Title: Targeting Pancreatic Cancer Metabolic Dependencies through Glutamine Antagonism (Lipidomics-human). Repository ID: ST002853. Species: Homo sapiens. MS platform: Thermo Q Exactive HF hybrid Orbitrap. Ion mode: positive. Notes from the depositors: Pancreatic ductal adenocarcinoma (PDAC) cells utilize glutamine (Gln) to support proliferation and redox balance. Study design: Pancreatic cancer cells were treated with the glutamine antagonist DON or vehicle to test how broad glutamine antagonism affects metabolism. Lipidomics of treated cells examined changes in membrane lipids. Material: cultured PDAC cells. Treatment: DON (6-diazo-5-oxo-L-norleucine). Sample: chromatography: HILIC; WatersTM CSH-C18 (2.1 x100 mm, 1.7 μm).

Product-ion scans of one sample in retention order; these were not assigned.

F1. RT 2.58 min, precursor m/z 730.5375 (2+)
# Ion m/z|RelativeIntensity
60.0815|4
71.0737|6
86.0971|24
98.9846|11
125.0000|21
184.0733|100
730.5380|46

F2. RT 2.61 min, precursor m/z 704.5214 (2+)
# Ion m/z|RelativeIntensity
60.0816|4
71.0737|7
86.0971|23
98.9847|11
125.0000|20
184.0734|100
704.5201|39

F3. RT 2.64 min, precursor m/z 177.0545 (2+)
# Ion m/z|RelativeIntensity
65.0394|11
77.7326|5
77.7408|3
77.7661|6
77.7771|5
121.0284|6
121.0397|5
121.4493|4
121.4647|5
121.4924|5
121.5129|8
121.5358|4
149.0233|100

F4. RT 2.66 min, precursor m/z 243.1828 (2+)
# Ion m/z|RelativeIntensity
62.0609|10
77.7369|7
77.7430|10
77.7677|18
81.0707|21
84.0816|12
85.0657|10
102.0919|100
121.4494|10
121.4714|21
121.4944|16
121.5100|8
121.5211|13
121.5371|9
123.1170|35
193.1383|68
202.1075|13
211.9734|12
243.1832|89
302.1962|49
345.2384|13
424.3053|9

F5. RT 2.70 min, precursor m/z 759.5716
# Ion m/z|RelativeIntensity
60.0816|4
71.0737|7
86.0971|23
98.9847|13
125.0000|21
184.0733|100
185.0768|15
759.5724|44

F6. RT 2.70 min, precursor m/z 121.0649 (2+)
# Ion m/z|RelativeIntensity
53.0393|13
60.0603|5
70.6842|5
77.0393|7
77.7193|9
77.7242|7
77.7318|11
77.7370|12
77.7437|21
77.7484|11
77.7564|8
77.7658|21
77.7710|8
77.7753|13
77.7809|18
91.0550|51
93.0704|100
93.4796|6
95.0495|25
105.0448|20
113.5253|5
121.0646|20

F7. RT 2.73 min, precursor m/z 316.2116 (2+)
# Ion m/z|RelativeIntensity
62.0608|3
72.0449|4
77.7348|4
77.7434|5
77.7696|7
77.7808|4
81.0704|5
84.0814|7
88.0221|5
99.0444|4
100.0762|13
102.0918|44
115.0397|3
116.0533|10
121.4521|4
121.4688|6
121.4970|6
121.5197|8
123.1171|10
176.0920|8
216.1232|19
316.2117|100

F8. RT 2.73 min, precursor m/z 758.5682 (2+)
# Ion m/z|RelativeIntensity
60.0816|3
71.0738|6
86.0971|21
98.9847|10
125.0001|19
184.0734|100
758.5693|42

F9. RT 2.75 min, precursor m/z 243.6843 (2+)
# Ion m/z|RelativeIntensity
77.7305|34
77.7459|28
77.7685|30
77.7722|24
77.7760|24
77.7811|22
102.0919|97
103.0954|19
121.4441|27
121.4640|21
121.4744|35
121.4938|40
121.5028|34
121.5187|39
121.5418|20
123.1171|23
193.6399|50
211.8802|23
243.6850|100
302.1972|26
303.1983|39
485.9758|35

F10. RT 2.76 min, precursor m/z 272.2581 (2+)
# Ion m/z|RelativeIntensity
57.0706|10
62.0608|100
71.0864|11
77.7195|8
77.7302|12
77.7408|23
77.7464|14
77.7664|39
77.7712|11
77.7751|10
77.7803|14
93.4823|9
121.4049|10
121.4509|21
121.4726|37
121.4946|20
121.5111|36
121.5220|14
121.5388|23
214.1596|13
255.2319|16
272.2578|51

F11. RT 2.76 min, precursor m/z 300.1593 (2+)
# Ion m/z|RelativeIntensity
57.0707|9
62.0609|88
65.0393|4
70.0657|4
71.0862|5
77.7453|6
77.7654|4
88.0763|56
91.0548|30
119.0494|20
121.4721|8
121.5110|4
121.5223|4
152.0620|8
157.0648|5
165.0698|5
170.0726|4
211.5881|4
213.0909|100
282.2792|4
283.2632|14
300.1595|67

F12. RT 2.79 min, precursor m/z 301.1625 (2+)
# Ion m/z|RelativeIntensity
62.0609|61
63.0643|9
77.7430|6
77.7485|6
77.7705|7
77.7798|8
88.0764|53
89.0797|13
91.0547|22
92.0581|11
119.0493|13
120.0529|10
121.4516|8
121.4755|12
121.4999|7
121.5174|13
121.5370|6
211.3499|7
213.0913|25
214.0944|84
284.2671|13
301.1628|100
